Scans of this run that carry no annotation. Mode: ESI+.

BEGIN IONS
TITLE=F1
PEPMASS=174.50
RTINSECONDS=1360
158.153 100
135.116 42
69.070 41
153.127 37
55.054 26
149.024 22
102.091 22
67.055 21
95.085 20
93.069 20
81.069 19
159.155 17
91.055 16
109.101 16
END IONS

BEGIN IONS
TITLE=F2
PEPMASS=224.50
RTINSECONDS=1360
189.164 100
207.174 99
81.069 60
133.100 57
67.053 53
95.084 49
149.022 45
119.084 44
93.068 43
55.053 36
205.158 36
69.069 35
109.099 35
91.053 35
END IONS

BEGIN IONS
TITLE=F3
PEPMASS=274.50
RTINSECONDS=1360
149.023 100
81.070 42
263.235 38
95.086 38
245.227 33
270.279 33
67.054 28
109.101 20
69.070 19
121.101 19
123.116 18
133.100 16
135.117 16
71.086 16
END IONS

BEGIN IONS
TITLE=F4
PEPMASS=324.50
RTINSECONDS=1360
281.245 100
282.249 45
263.235 42
245.226 26
299.254 25
81.068 20
264.239 20
155.141 19
109.099 18
123.114 18
95.084 18
279.230 17
312.359 16
69.069 15
END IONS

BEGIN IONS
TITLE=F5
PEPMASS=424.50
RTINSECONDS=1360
415.347 100
403.354 97
413.339 79
389.340 51
405.367 50
407.346 40
417.344 34
419.345 31
387.323 31
414.344 30
404.359 30
416.349 28
401.338 28
391.348 28
END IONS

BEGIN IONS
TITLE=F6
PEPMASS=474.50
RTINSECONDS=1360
415.353 100
433.365 88
469.387 52
434.369 50
416.356 37
431.351 35
465.370 30
449.360 29
459.382 29
451.373 26
413.340 25
463.367 25
251.199 25
470.391 23
END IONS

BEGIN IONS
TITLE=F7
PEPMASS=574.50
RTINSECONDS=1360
281.246 100
557.452 95
563.427 72
279.232 64
561.411 57
558.459 56
521.420 54
559.467 54
317.268 46
299.257 35
564.430 29
539.436 27
549.450 27
282.251 26
END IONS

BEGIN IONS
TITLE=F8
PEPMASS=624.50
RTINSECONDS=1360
613.423 100
605.420 59
614.431 50
603.430 42
279.232 38
615.441 35
609.468 34
607.452 33
606.429 28
281.247 25
573.453 25
621.414 24
591.465 24
608.461 23
END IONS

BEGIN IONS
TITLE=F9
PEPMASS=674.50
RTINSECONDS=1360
663.451 100
664.454 55
607.390 42
551.325 32
651.457 31
495.264 28
665.455 22
608.391 20
552.329 16
496.269 13
652.460 12
653.455 9
666.451 9
650.447 8
END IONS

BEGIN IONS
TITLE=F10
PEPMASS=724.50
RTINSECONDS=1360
184.073 100
703.573 98
701.413 80
663.449 65
704.569 55
701.553 46
702.411 46
664.457 33
721.496 31
709.497 30
708.503 28
702.548 27
717.508 26
719.532 25
END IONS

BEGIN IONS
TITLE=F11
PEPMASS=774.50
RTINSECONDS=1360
758.570 100
759.575 49
184.074 42
760.580 21
761.557 11
755.523 7
754.526 6
766.576 6
185.077 5
767.559 5
756.548 4
768.563 4
772.524 4
311.294 3
END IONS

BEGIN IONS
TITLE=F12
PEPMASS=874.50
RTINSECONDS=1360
868.601 100
869.602 68
309.276 40
870.610 34
874.488 27
851.576 23
856.594 21
861.530 18
852.572 18
855.571 16
862.557 16
871.589 15
857.614 14
601.522 14
END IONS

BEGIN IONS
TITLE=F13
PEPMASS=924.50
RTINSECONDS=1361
912.634 100
913.628 84
914.632 74
309.280 47
901.525 37
914.134 24
915.640 22
903.540 20
902.500 18
900.610 16
922.641 16
915.139 15
307.264 15
901.637 15
END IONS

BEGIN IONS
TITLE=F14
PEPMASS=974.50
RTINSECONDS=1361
956.653 100
957.653 88
958.669 78
309.281 58
958.157 49
959.176 40
959.662 39
960.687 23
969.628 21
960.155 20
963.610 17
967.193 17
957.778 16
968.646 14
END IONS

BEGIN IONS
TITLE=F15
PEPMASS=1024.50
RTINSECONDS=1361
1001.684 100
1002.690 61
1000.679 55
1004.706 53
1022.642 34
1005.713 33
309.278 33
1002.185 27
1004.175 27
1003.668 25
1003.200 24
1006.715 24
1021.629 23
1012.661 18
END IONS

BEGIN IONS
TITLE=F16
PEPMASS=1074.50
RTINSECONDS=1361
1069.639 100
1055.714 74
1068.598 65
1050.754 62
1069.234 54
1059.707 52
1056.193 49
1067.723 35
1068.239 35
1051.743 32
1068.731 30
309.284 28
1069.736 27
1067.166 27
END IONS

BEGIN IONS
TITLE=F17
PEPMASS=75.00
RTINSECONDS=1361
59.049 100
60.043 71
69.043 37
61.035 27
53.001 19
53.037 18
55.053 16
70.065 14
65.037 13
68.047 12
51.022 11
67.055 10
66.045 6
58.066 6
END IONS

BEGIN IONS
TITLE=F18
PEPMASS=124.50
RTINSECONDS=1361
122.093 100
65.037 97
109.009 87
77.037 87
91.053 83
107.072 78
79.054 69
93.058 68
59.048 58
109.075 49
67.053 42
73.062 40
106.064 40
121.028 40
END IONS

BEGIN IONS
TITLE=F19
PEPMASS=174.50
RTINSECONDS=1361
158.154 100
153.127 43
135.117 41
69.070 40
55.055 24
149.024 20
93.069 19
67.055 18
81.070 18
95.086 16
133.099 16
107.086 16
91.055 15
79.054 14
END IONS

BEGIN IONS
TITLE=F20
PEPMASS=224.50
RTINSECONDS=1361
207.176 100
189.165 99
81.070 53
67.055 50
95.086 50
133.102 46
119.086 42
205.160 41
135.117 38
121.101 35
93.070 35
109.101 34
149.024 32
163.147 32
END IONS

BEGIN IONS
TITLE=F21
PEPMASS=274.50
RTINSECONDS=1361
149.022 100
81.069 46
263.235 44
95.084 44
245.226 37
270.278 33
67.053 31
121.100 26
133.100 24
109.100 23
123.115 21
69.069 21
147.116 19
137.131 19
END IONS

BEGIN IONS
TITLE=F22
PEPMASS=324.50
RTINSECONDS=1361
281.245 100
282.248 46
263.237 38
245.225 30
81.068 25
95.085 24
312.360 23
313.267 21
121.100 19
83.084 19
133.098 18
123.115 18
97.100 18
57.069 18
END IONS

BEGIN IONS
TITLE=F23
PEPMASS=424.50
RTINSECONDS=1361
415.350 100
413.340 95
403.355 87
405.366 58
389.340 51
414.347 36
407.345 35
419.348 33
404.361 32
416.352 30
387.327 30
411.324 29
417.355 28
341.306 28
END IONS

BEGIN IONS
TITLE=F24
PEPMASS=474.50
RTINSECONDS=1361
415.353 100
433.365 96
469.385 54
434.367 49
416.357 45
465.369 35
431.352 34
459.378 32
449.360 30
451.374 27
463.363 27
467.379 26
441.371 25
457.366 24
END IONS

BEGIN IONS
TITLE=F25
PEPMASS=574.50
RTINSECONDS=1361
557.448 100
563.423 62
281.244 61
559.464 53
279.229 43
558.456 40
561.406 40
521.416 37
317.265 34
549.445 25
539.435 25
564.428 24
560.470 21
299.255 21
END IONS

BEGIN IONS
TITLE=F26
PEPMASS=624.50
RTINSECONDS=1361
613.426 100
605.418 75
614.431 51
607.437 49
603.422 43
609.464 39
615.446 37
279.231 34
606.423 32
617.464 25
591.464 25
601.513 25
608.446 24
604.429 24
END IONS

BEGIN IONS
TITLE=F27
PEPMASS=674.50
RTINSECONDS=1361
663.454 100
664.458 56
607.390 47
551.328 37
495.267 34
651.461 30
608.395 24
665.455 24
552.332 22
652.462 13
496.268 13
653.458 9
439.203 8
650.457 7
END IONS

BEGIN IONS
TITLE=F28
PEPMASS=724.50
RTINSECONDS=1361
703.572 100
184.075 88
701.415 73
663.455 59
704.572 52
701.560 39
702.412 38
664.456 35
705.530 35
718.561 22
709.503 22
722.528 21
607.390 21
702.567 21
END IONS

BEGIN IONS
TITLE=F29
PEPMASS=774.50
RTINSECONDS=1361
758.565 100
759.571 49
184.071 46
760.573 20
754.515 7
761.571 6
766.558 6
755.527 6
756.538 5
185.071 5
762.545 5
772.555 4
763.522 4
311.290 4
END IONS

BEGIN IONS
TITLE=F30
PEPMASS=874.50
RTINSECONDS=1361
868.601 100
869.607 74
309.280 39
871.595 38
851.571 29
870.621 27
601.516 22
855.583 21
852.572 18
575.494 17
861.610 15
307.265 15
602.531 15
874.510 14
END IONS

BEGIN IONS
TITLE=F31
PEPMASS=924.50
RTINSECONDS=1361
912.633 100
913.639 94
309.283 66
914.633 63
914.130 34
901.523 32
905.589 26
307.267 25
912.462 23
915.138 22
915.644 20
905.113 19
900.512 18
903.590 17
END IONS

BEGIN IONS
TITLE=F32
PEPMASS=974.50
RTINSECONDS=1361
956.648 100
957.657 85
309.281 51
958.673 49
960.684 33
958.163 33
307.264 32
959.160 26
961.698 21
968.160 21
972.662 18
970.133 15
960.164 15
959.646 14
END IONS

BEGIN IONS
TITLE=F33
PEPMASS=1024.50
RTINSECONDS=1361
1004.706 100
1001.673 66
1005.713 59
309.281 51
1003.200 34
1002.164 32
1002.692 31
1000.688 30
1013.172 28
1003.675 26
1012.660 22
1006.747 21
1001.121 19
1007.714 15
END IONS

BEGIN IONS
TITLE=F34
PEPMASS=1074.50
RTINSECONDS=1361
1054.704 100
1069.670 96
1066.710 83
1071.170 78
1058.690 78
1069.240 75
1067.723 74
1066.281 69
1072.706 66
1050.745 65
1060.160 61
1057.644 60
1056.628 52
1057.181 52
END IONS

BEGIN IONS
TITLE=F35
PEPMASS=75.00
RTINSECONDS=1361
60.043 100
59.049 66
69.043 37
53.038 24
61.037 22
53.002 16
65.037 14
56.049 11
72.043 11
68.048 8
73.060 7
72.079 7
51.023 7
55.054 6
END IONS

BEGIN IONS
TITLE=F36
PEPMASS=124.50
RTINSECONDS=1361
72.080 100
59.048 72
65.038 68
122.095 66
77.038 62
109.008 57
91.053 50
93.059 48
108.080 48
106.064 43
107.073 37
73.064 37
58.063 29
121.029 27
END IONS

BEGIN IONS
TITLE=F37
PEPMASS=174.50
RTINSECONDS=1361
158.155 100
135.116 50
69.070 40
153.127 38
149.024 23
55.055 22
81.070 19
102.092 17
67.055 17
107.086 17
57.070 15
93.070 15
79.055 14
159.158 13
END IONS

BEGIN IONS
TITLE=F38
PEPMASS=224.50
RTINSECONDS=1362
189.162 100
207.174 90
205.158 52
133.100 48
67.054 45
81.070 43
149.022 40
95.085 39
119.085 37
121.100 35
147.116 32
91.053 31
163.148 31
55.053 28
END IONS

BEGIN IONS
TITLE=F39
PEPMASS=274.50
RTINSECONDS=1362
149.021 100
81.069 35
263.236 34
95.084 34
270.278 31
245.225 27
67.053 24
121.100 18
135.115 18
109.100 17
133.099 17
123.115 16
57.069 15
147.115 15
END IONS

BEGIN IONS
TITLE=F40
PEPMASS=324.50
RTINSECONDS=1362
281.246 100
263.235 51
282.247 48
245.226 36
95.084 31
81.069 26
123.117 21
71.084 20
57.069 20
307.250 19
69.068 19
121.099 18
313.275 18
83.085 18
END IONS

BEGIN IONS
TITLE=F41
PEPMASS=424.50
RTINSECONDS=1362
415.350 100
403.356 74
413.340 70
405.366 48
389.339 42
407.338 37
411.322 35
417.348 34
414.342 30
387.324 30
419.345 28
401.336 28
416.350 26
391.342 25
END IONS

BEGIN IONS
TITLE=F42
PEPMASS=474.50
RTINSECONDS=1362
415.356 100
433.367 94
469.388 51
434.373 43
416.359 41
431.353 34
449.363 25
459.383 24
470.390 24
467.378 23
451.376 22
413.341 21
465.372 21
251.202 20
END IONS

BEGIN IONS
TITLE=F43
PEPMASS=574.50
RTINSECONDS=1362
557.449 100
563.424 57
558.456 56
559.466 56
281.246 49
279.230 43
561.407 35
317.267 31
521.421 29
549.449 29
560.470 24
539.438 24
550.453 23
564.428 22
END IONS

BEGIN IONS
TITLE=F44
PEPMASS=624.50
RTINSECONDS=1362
613.421 100
605.417 92
607.435 50
603.414 50
279.231 43
606.423 42
614.422 41
615.441 37
609.460 35
617.460 30
608.446 29
591.458 24
619.445 24
601.508 23
END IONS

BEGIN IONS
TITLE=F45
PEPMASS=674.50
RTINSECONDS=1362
663.455 100
664.459 55
607.392 44
551.329 33
651.463 29
495.264 27
608.394 25
665.458 20
652.461 15
552.333 13
496.269 12
653.464 10
666.462 9
439.202 7
END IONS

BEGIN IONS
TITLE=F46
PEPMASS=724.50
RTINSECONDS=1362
703.574 100
184.073 81
701.407 75
663.452 70
704.572 53
701.565 49
702.413 37
664.453 32
711.506 26
703.422 25
721.507 24
708.477 23
705.569 23
719.529 22
END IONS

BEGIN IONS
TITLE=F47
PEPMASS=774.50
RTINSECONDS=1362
758.568 100
759.574 57
184.073 51
760.573 17
761.579 8
754.521 7
770.543 6
762.564 6
311.296 6
755.537 5
309.280 5
763.528 4
757.539 4
767.548 4
END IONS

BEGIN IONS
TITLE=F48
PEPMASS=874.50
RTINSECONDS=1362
868.593 100
869.593 56
309.278 49
874.494 42
870.592 34
872.592 27
871.567 26
851.566 24
856.580 20
852.577 19
857.552 18
862.581 17
863.555 16
859.528 14
END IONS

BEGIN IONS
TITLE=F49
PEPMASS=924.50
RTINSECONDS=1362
913.626 100
912.619 99
309.278 61
914.639 58
915.146 33
915.630 32
901.524 26
909.604 24
914.136 24
916.138 23
902.514 22
906.615 21
918.604 18
903.591 17
END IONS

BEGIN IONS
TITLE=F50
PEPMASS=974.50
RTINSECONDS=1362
957.643 100
958.652 81
960.656 77
956.636 69
309.277 61
958.148 47
959.667 41
959.183 27
961.690 27
969.641 22
954.595 21
307.260 21
966.659 17
310.279 17
END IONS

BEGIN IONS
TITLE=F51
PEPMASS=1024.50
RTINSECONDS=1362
1004.696 100
1006.701 43
1001.695 36
1002.681 36
1003.181 33
1012.170 30
1005.743 30
309.277 27
1005.687 23
1011.673 23
1000.663 21
1003.697 18
1002.196 17
1013.719 15
END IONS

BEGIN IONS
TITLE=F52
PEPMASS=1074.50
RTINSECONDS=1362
1067.717 100
1059.692 57
1066.702 57
1065.661 55
1070.652 43
1055.192 43
1069.248 40
1062.213 40
1052.708 40
309.282 37
1068.720 34
1057.711 34
1068.188 34
1069.654 34
END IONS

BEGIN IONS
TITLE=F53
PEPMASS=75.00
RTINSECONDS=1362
60.045 100
61.037 64
59.050 53
69.046 39
70.066 23
53.039 19
53.004 16
51.023 16
65.040 12
72.046 10
59.064 9
72.081 8
55.055 7
58.029 7
END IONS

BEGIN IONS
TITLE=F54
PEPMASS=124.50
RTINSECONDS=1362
65.037 100
109.008 93
77.038 76
108.080 74
122.098 69
79.054 68
59.048 61
91.053 55
106.062 54
107.068 52
93.056 51
121.029 48
60.043 47
67.053 46
END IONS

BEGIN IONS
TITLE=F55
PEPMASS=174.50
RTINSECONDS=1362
158.155 100
135.117 47
153.128 37
69.070 29
55.055 20
67.055 16
93.067 16
102.091 16
91.054 15
159.157 15
149.024 14
107.084 13
79.055 12
57.070 12
END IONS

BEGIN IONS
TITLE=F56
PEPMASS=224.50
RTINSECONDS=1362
207.174 100
189.163 94
149.023 48
67.054 45
133.100 45
81.069 45
205.158 42
95.085 41
119.084 40
121.100 37
93.069 35
135.115 33
123.116 33
163.148 31
END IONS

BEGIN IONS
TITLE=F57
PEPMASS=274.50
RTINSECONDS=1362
149.023 100
81.070 36
95.085 32
270.278 31
263.237 30
67.054 26
245.224 26
121.101 17
109.101 16
123.116 15
133.101 14
135.116 14
57.070 14
147.116 14
END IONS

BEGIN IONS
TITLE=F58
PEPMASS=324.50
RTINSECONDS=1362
281.246 100
282.248 59
263.233 54
245.225 33
312.362 29
299.253 29
133.101 29
313.274 28
264.240 27
319.268 23
95.086 23
81.071 23
315.249 23
307.245 22
END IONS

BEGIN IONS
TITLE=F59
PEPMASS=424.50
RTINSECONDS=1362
415.352 100
413.339 90
403.355 81
405.365 55
389.340 50
411.327 34
414.342 34
407.346 34
387.324 31
377.338 30
401.342 29
417.353 29
419.349 27
391.349 27
END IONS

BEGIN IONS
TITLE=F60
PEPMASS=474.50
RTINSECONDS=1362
415.354 100
433.364 94
469.384 45
434.369 41
416.357 34
431.350 28
449.360 24
470.389 22
451.373 22
413.337 21
459.378 20
251.198 19
465.366 18
397.345 18
END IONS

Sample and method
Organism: Homo sapiens
Acquired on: TripleTOF 5600+
Clinical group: NASH with hepatocellular carcinoma
Material: serum
Method: SWATH positive mode
Project: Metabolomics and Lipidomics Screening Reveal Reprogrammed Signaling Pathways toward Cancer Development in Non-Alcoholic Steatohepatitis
